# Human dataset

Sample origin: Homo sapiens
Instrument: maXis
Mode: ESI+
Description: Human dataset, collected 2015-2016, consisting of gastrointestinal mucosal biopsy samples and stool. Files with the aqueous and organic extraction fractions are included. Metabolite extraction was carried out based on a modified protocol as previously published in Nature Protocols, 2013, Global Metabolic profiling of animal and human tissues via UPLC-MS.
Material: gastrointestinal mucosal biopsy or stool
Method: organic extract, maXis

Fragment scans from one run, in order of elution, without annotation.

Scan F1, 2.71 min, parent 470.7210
446.2209 20
248.1394 20
233.1458 21
207.0954 13
181.0818 12
171.0988 10
147.1018 14
129.0922 13
121.0738 10
120.0714 100

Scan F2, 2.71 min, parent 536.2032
286.9924 28
284.9970 51
253.1174 30
251.1030 51
237.1033 100
155.9986 35
136.0647 66
129.0909 27
120.0716 54
110.0625 85

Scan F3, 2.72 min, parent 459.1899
284.1351 22
237.1037 54
235.0995 50
207.1059 27
195.0715 27
166.0460 33
155.0697 27
136.0645 100
120.0721 37
110.0619 85

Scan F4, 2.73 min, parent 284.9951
156.9993 4
155.9971 61
132.0015 4
130.0051 12
109.0376 6
108.0351 100
92.0414 15

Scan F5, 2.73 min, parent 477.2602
397.1695 34
369.1784 19
285.1004 16
284.0971 92
256.1047 16
227.1535 38
218.1299 20
199.1617 100
155.0667 51
147.0992 15

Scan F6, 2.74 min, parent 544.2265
446.2180 72
344.1626 36
284.9918 65
267.0895 88
248.1357 40
203.0983 100
155.9972 47
147.0987 35
129.0901 32
120.0712 34

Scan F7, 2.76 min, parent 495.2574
357.1483 30
247.1279 19
244.0748 22
243.1163 16
233.1481 19
219.1340 62
186.1096 27
175.1058 37
121.0754 15
120.0724 100

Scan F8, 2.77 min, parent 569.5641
286.9969 21
286.0021 7
285.0004 70
237.1058 10
157.9969 4
157.0027 5
156.0005 100
136.0663 4
110.0640 5
108.0375 12

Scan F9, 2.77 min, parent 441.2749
230.1391 14
229.1370 29
214.1470 15
213.1449 100
213.0698 14
201.1095 16
186.1564 18
185.1524 96
120.0706 19
116.0619 27

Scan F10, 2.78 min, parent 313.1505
284.9872 34
237.0209 30
206.0365 13
205.0319 100
181.0745 13
170.0648 15
153.0389 15
129.0485 15
123.0761 13
114.0883 18

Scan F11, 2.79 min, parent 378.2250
279.1587 9
267.1078 9
265.1313 8
255.1339 13
219.1403 28
199.1728 9
172.1076 10
121.0821 10
120.0766 100
103.0502 9

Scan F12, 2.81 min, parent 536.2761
446.2560 49
279.1132 23
252.1217 14
251.1192 100
248.1576 32
207.1064 14
206.0978 48
181.0958 14
120.0803 57
104.0522 18

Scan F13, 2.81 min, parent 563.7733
451.2259 12
279.1183 14
237.1213 25
235.1052 31
208.1124 12
207.1107 100
175.1163 13
162.0913 17
129.0999 18
120.0801 48

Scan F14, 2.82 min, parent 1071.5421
1071.5398 100
680.3572 16
593.3229 13
461.2166 17
447.2584 20
446.2564 60
428.2455 12
392.1947 22
279.1152 32
248.1579 24

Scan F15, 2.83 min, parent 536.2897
446.2679 54
279.1207 21
251.1256 100
248.1643 46
233.1689 20
206.1030 54
147.1147 26
129.1051 23
120.0826 77
104.0541 33

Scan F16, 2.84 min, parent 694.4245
531.8057 13
329.1637 16
231.1745 16
227.1052 27
214.1664 18
213.1631 100
199.1453 12
199.1099 32
185.1674 72
129.1037 26

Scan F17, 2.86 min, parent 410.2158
279.1723 19
252.1271 9
251.1237 58
206.1023 57
158.0989 16
132.0827 16
130.0673 20
121.0853 9
120.0828 100
104.0548 19

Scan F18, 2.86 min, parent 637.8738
344.1858 15
326.2477 36
284.1406 18
256.1460 15
228.1801 18
227.1774 100
213.1608 15
199.1830 92
199.1473 16
136.0778 15

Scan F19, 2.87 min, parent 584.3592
284.1287 31
242.1494 25
230.1166 18
215.1410 100
197.1304 36
184.0733 17
130.0881 20
129.1042 45
120.0828 22
102.0568 17

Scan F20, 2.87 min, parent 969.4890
545.2795 19
415.2379 17
414.2377 100
397.2115 24
357.1771 29
286.1441 45
283.1425 19
258.1086 21
212.1058 60
171.1169 24

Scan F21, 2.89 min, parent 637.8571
326.2377 28
284.1385 22
268.1314 12
260.1028 16
227.1714 100
201.1221 15
199.1765 63
199.1405 22
171.1468 26
101.0752 13

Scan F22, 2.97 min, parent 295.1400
217.0737 22
207.9808 24
183.0737 24
181.0753 35
161.0846 23
133.0600 100
129.0954 27
123.0386 25
110.0699 22
105.0638 23

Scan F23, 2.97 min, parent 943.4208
943.4185 26
626.2725 25
608.2643 28
465.2152 22
461.2023 28
319.1551 20
318.1527 100
279.1048 41
251.1102 20
199.0992 20

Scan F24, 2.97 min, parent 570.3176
570.3124 11
552.3059 11
535.2960 6
534.2936 8
295.1404 6
293.1224 6
185.0686 6
184.0654 100
110.0671 6
104.1025 21

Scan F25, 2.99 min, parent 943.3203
608.2011 31
495.1298 14
465.1655 21
461.1539 25
330.1334 26
319.1194 19
318.1192 100
279.0750 36
251.0842 21
199.0795 26

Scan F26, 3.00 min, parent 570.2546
552.2396 28
412.1505 20
325.1127 19
193.0527 30
187.1119 19
184.0463 100
129.0851 21
127.0652 22
110.0511 19
104.0900 28

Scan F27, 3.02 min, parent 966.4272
839.3554 32
726.2899 33
513.2151 33
385.1788 52
357.1898 42
314.1530 38
297.1466 24
296.1465 74
244.1238 100
201.0891 50

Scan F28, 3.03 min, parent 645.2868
524.1893 25
412.1860 20
325.1308 28
299.1202 21
296.1457 40
244.1240 100
212.0668 81
200.0689 30
184.0771 22
147.0869 21

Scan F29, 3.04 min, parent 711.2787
551.2002 21
326.1879 24
263.0929 18
257.1017 19
230.0763 21
227.1361 100
201.0900 26
199.1462 84
197.0959 18
188.0433 22

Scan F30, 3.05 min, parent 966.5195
849.4568 48
726.3674 40
513.2625 41
385.2142 68
357.2231 59
342.1464 33
296.1724 100
286.1534 39
244.1467 79
201.1054 48

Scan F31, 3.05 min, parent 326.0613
326.0610 83
292.0980 26
291.0945 100
290.0858 11
285.0381 14
250.0697 13
249.0646 23
244.0158 22
223.0603 14
209.0479 36

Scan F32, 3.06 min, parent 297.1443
255.9913 30
237.9853 89
225.9814 27
207.9763 100
197.9926 26
181.0708 46
180.0155 25
179.9818 46
133.0542 32
114.0829 43

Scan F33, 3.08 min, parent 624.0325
624.0316 3
622.0287 100
558.0154 4
540.0052 14
477.9878 5
475.9931 3
415.9716 2
393.9702 2
351.9571 2
331.9516 2

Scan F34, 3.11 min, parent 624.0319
624.0313 3
622.0286 100
558.0161 5
540.0047 12
477.9871 6
475.9909 4
455.9866 3
415.9713 3
413.9752 2
393.9691 3

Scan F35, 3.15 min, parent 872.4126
564.3149 24
451.2284 26
373.1871 37
345.1952 56
260.1053 100
203.0845 53
175.1188 30
175.0890 38
143.1180 33
127.0871 36

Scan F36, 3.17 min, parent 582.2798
564.3152 31
297.2128 17
275.1219 17
230.0786 21
184.0720 100
175.1180 25
175.0882 20
143.1154 23
127.0861 26
120.0825 56

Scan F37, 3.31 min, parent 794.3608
345.1946 22
329.1422 21
296.1307 21
295.1278 100
260.1011 23
246.0925 19
230.0771 29
148.0612 36
121.0837 25
120.0803 97

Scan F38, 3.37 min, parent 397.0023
333.2435 8
267.9954 16
222.0252 10
221.0229 8
220.0278 51
206.0282 15
205.0369 16
204.0321 100
169.0636 29
133.0613 10

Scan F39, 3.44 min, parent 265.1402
243.0532 69
225.0431 79
207.0323 89
189.0211 78
151.0743 27
145.0322 40
133.0649 100
107.0846 26
105.0705 60
91.0563 23

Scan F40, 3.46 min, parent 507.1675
375.1098 34
357.1013 26
328.0742 16
282.0686 18
243.0550 84
226.0425 15
225.0429 72
207.0314 83
189.0213 71
133.0641 100

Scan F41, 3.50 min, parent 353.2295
353.2270 100
351.2153 16
235.1341 20
221.1145 15
207.0344 22
179.0941 15
163.1146 24
147.0907 14
133.0649 17
131.0863 14

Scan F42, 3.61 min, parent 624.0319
624.0331 2
622.0291 100
558.0143 5
541.0063 2
540.0048 14
477.9877 5
475.9924 3
455.9859 2
413.9749 3
393.9697 3

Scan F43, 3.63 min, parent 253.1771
253.1759 100
193.0851 11
186.0232 10
183.0314 11
167.0690 10
161.0983 10
153.1063 10
141.0883 10
133.1059 10
107.0413 11

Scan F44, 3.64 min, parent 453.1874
453.1881 100
407.2574 15
240.0957 17
239.1234 20
237.1465 41
215.0046 15
209.0768 20
181.0800 25
161.0100 15
105.0700 15

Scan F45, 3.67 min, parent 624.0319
624.0306 3
622.0284 100
558.0161 4
540.0040 11
477.9877 5
475.9914 3
455.9864 3
415.9695 2
413.9738 2
393.9695 3

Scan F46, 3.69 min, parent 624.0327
624.0305 3
622.0291 100
558.0148 4
540.0043 14
477.9867 5
475.9933 4
455.9862 4
413.9759 2
393.9693 4

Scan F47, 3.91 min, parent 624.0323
624.0317 3
622.0290 100
558.0153 4
540.0048 11
477.9885 5
475.9932 4
455.9860 2
415.9708 2
413.9770 2
393.9700 3

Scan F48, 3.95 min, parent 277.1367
277.1358 100
219.8670 11
219.0510 11
217.1256 11
211.0298 9
201.0423 15
176.0323 9
158.0226 10
134.0712 9
129.0667 13

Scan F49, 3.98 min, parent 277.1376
277.1357 100
259.1575 6
224.0306 5
221.0977 5
192.0427 10
186.8835 6
167.9206 6
149.0229 11
147.1156 7
133.0619 11

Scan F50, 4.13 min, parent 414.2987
374.1903 31
373.1866 100
330.1826 34
317.1257 94
300.0962 18
275.1198 13
274.1185 49
259.1784 13
257.0915 26
218.0546 12

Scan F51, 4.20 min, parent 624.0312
622.0292 100
558.0145 5
540.0043 14
477.9879 5
475.9923 3
455.9866 3
415.9727 2
413.9740 2
393.9693 4

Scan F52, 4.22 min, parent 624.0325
622.0287 100
558.0135 5
541.0061 2
540.0045 15
477.9874 6
475.9922 5
455.9855 4
415.9733 3
413.9740 3
393.9706 3

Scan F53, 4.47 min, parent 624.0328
622.0289 100
558.0131 4
540.0043 13
477.9875 6
475.9916 3
455.9879 2
413.9774 2
393.9698 3

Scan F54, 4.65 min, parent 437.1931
437.1922 100
412.2147 1
403.0164 1
352.1410 1
304.1190 1
303.1171 2
243.0938 1
229.0867 1
144.0343 1
120.0868 1

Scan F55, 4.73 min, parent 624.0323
624.0297 3
622.0285 100
558.0155 5
540.0054 14
477.9877 5
475.9909 4
455.9860 3
413.9756 3
393.9706 5
331.9521 2

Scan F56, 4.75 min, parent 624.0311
624.0314 3
622.0291 100
558.0146 5
540.0047 12
477.9872 5
475.9921 5
455.9851 3
413.9746 3
393.9703 3
351.9606 2

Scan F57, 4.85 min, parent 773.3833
389.2002 2
388.1979 16
387.1950 60
332.1355 13
331.1324 100
275.0686 6
231.0798 5
175.0158 9

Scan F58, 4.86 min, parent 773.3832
439.2074 7
438.1903 7
437.1947 19
388.1949 20
387.1953 82
359.2240 8
332.1341 21
331.1311 100
232.0797 9
175.0164 17

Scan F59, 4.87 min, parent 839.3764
744.1495 8
455.1835 12
454.1935 22
453.1892 100
439.1970 7
438.1936 10
437.1948 11
409.1790 8
304.1546 7
119.0947 7

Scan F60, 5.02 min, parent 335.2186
335.2182 100
333.1942 23
255.1107 14
235.1275 13
195.0303 14
167.1332 14
157.0993 15
150.0983 13
138.1313 16
92.0563 14
